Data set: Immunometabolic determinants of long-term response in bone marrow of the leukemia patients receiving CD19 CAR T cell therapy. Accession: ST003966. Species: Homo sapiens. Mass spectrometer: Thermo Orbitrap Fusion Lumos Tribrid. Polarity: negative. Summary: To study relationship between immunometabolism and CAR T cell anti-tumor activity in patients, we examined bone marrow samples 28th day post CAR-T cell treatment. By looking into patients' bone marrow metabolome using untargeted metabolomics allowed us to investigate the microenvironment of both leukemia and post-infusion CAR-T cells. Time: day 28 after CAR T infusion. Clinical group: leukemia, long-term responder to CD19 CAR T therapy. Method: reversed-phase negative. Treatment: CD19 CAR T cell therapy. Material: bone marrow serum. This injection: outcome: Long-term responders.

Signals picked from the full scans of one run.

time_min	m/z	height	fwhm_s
11.35	477.0375	8.9e5	29
11.35	113.9262	7.7e5	13
11.35	431.0331	7.3e5	36
11.35	469.3302	7.0e5	6
11.35	289.0102	6.6e5	32
11.35	223.0198	6.1e5	78
11.35	521.0250	5.9e5	42
11.35	513.0367	5.8e5	45
11.35	475.0403	5.5e5	11
11.35	117.9190	5.1e5	13
11.35	315.0270	4.9e5	5
11.35	647.0160	4.7e5	4
11.35	503.0343	4.3e5	12
11.35	285.0163	4.3e5	18
11.35	583.0020	4.1e5	19
11.35	330.9824	3.8e5	16
11.36	561.4141	8.9e5	3
11.36	337.0293	8.1e5	56
11.36	397.0299	7.4e5	54
11.36	555.0290	7.3e5	26
11.36	231.0874	7.1e5	10
11.36	248.9022	7.0e5	14
11.36	142.9290	6.9e5	19
11.36	377.0228	6.1e5	66
11.36	187.0612	5.8e5	5
11.36	523.0404	5.6e5	11
11.36	231.0055	5.2e5	42
11.36	458.9900	5.2e5	45
11.36	591.0282	4.4e5	6
11.37	381.0174	1.2e6	32
11.37	527.0348	1.2e6	28
11.37	411.0085	1.2e6	128
11.37	489.3576	1.2e6	6
11.37	398.2089	8.8e5	22
11.37	273.0979	8.7e5	8
11.37	531.0276	8.1e5	49
11.37	481.0302	8.0e5	52
11.37	273.1342	7.9e5	11
11.37	425.0246	7.9e5	47
11.37	259.0822	7.8e5	9
11.37	451.3795	7.6e5	5
11.37	257.1031	7.6e5	7
11.37	299.0139	7.5e5	40
11.37	559.0213	7.4e5	36
11.37	565.0491	7.4e5	48
11.37	491.0339	7.2e5	46
11.37	229.1082	7.1e5	9
11.37	435.3484	7.1e5	7
11.37	313.0098	7.0e5	90
11.37	128.9285	7.0e5	12
11.37	102.9320	6.5e5	16
11.37	343.1400	6.5e5	6
11.37	427.0405	6.4e5	15
11.37	331.0208	6.1e5	30
11.37	607.0225	5.6e5	20
11.37	465.0549	5.6e5	49
11.37	545.0437	4.9e5	6
11.37	665.0428	4.8e5	5
11.37	233.0041	4.6e5	16
11.37	494.9905	3.7e5	4
11.38	455.0343	5.4e5	22
11.39	255.0062	6.3e5	32
11.39	433.0302	5.0e5	28
11.39	537.0385	4.9e5	13
11.40	308.9980	1.2e6	112
11.40	417.0173	1.1e6	94
11.40	403.0016	1.1e6	33
11.40	319.0009	1.1e6	98
11.40	477.0180	1.1e6	45
11.40	370.9948	1.0e6	131
11.40	363.0068	9.6e5	137
11.40	395.0139	9.5e5	32
11.40	507.0280	9.2e5	53
11.40	286.9935	8.9e5	85
11.40	523.0224	8.3e5	23
11.40	559.0413	8.0e5	30
11.40	427.0210	8.0e5	54
11.40	505.0320	7.8e5	18
11.40	543.0467	7.8e5	48
11.40	353.0235	7.7e5	26
11.40	473.0251	7.5e5	29
11.40	152.9969	7.3e5	34
11.40	493.0310	7.2e5	51
11.40	354.9831	7.0e5	130
11.40	401.0229	7.0e5	49
11.40	613.4454	6.9e5	4
11.40	515.0517	6.8e5	29
11.40	362.9891	6.8e5	46
11.40	314.9883	6.7e5	136
11.40	238.9946	6.0e5	32
11.40	186.9988	6.0e5	110
11.40	256.9852	5.8e5	2
11.40	310.9946	5.7e5	133
11.40	417.0366	5.6e5	32
11.40	463.0398	5.6e5	50
11.40	459.0472	5.1e5	10
11.40	550.9959	4.8e5	28
11.40	516.9934	4.7e5	16
11.40	412.9871	4.6e5	19
11.40	470.9896	4.5e5	9
11.40	575.0536	4.3e5	3
11.41	479.0339	1.2e6	64
11.41	435.0081	1.2e6	127
11.41	403.0207	1.1e6	96
11.41	451.0394	1.1e6	71
11.41	371.0141	1.1e6	102
11.41	385.0105	1.1e6	60
11.41	413.0246	1.1e6	30
11.41	443.0153	1.1e6	52
11.41	475.0216	1.0e6	38
11.41	336.9920	1.0e6	140
11.41	483.0454	9.8e5	49
11.41	435.0274	9.7e5	98
11.41	449.0239	9.6e5	62
11.41	427.0029	9.2e5	32
11.41	365.0045	9.0e5	146
11.41	467.0341	8.8e5	33
11.41	305.0231	8.5e5	32
11.41	302.9880	8.3e5	139
11.41	393.0173	8.2e5	50
11.41	344.9977	7.9e5	128
11.41	429.0368	7.6e5	47
11.41	459.0276	7.4e5	52
11.41	369.0163	7.2e5	48
11.41	301.0104	7.1e5	33
11.41	591.0484	6.4e5	24
11.41	363.0269	6.3e5	29
11.41	395.0334	6.3e5	25
11.41	509.0440	6.2e5	29
11.41	411.0271	6.1e5	42
11.41	385.0298	5.9e5	58
11.41	489.0375	5.9e5	45
11.41	493.0495	5.3e5	51
11.41	541.0509	5.1e5	37
11.41	389.0225	5.1e5	93
11.41	391.0206	5.1e5	30
11.41	328.9857	4.8e5	12
11.41	551.0157	4.7e5	41
11.41	443.0338	4.7e5	50
11.41	319.0194	4.3e5	3
11.42	324.9917	1.0e6	145
11.42	511.0402	8.8e5	29
11.42	539.0346	7.1e5	49
11.42	605.0267	6.8e5	15
11.42	563.0340	6.7e5	43
11.42	271.0007	6.4e5	32
11.42	278.9876	6.0e5	131
11.42	639.0289	4.9e5	6
11.42	547.0586	4.8e5	81
11.42	621.0387	4.7e5	11
11.43	377.0043	9.2e5	137
11.43	441.0186	8.7e5	31
11.43	547.0030	5.9e5	7
11.43	297.1531	5.3e5	5
11.43	553.0320	4.7e5	9
11.43	581.0449	4.3e5	23
11.44	231.9316	1.2e6	9
11.44	136.8917	1.0e6	8
11.44	329.1608	9.4e5	3
11.44	445.0313	9.0e5	27
11.44	359.2076	8.9e5	6
11.44	311.1688	8.1e5	6
11.44	345.1556	7.9e5	2
11.44	325.1846	7.6e5	6
11.44	243.0875	6.5e5	7
11.44	567.4626	6.4e5	5
11.44	671.0353	6.2e5	7
11.44	301.1294	6.2e5	2
11.44	387.2024	5.8e5	2
11.44	271.1186	5.8e5	6
11.44	421.3330	5.2e5	2
11.44	581.0065	5.0e5	3
11.44	535.4006	4.7e5	5
11.44	591.0098	4.5e5	18
11.45	423.3485	1.2e6	11
11.45	565.4474	1.1e6	9
11.45	349.0111	1.1e6	31
11.45	400.1481	1.1e6	5
11.45	577.0320	9.9e5	31
11.45	287.1136	9.2e5	8
11.45	409.0120	9.2e5	28
11.45	491.0158	9.2e5	36
11.45	521.4210	8.7e5	5
11.45	429.0179	8.1e5	133
11.45	321.2106	7.6e5	6
11.45	461.0248	7.4e5	47
11.45	609.0387	7.3e5	19
11.45	407.0143	7.0e5	54
11.45	499.0406	6.4e5	49
11.45	271.2278	6.1e5	6
11.45	587.0360	5.4e5	20
11.45	130.9290	5.3e5	16
11.45	469.3899	5.3e5	4
11.45	525.0375	5.1e5	36
11.45	449.0435	5.0e5	17
11.45	509.4212	5.0e5	2
11.45	545.0439	4.5e5	10
11.46	333.0172	9.8e5	50
11.46	345.0158	7.6e5	63
11.46	457.0310	7.4e5	49
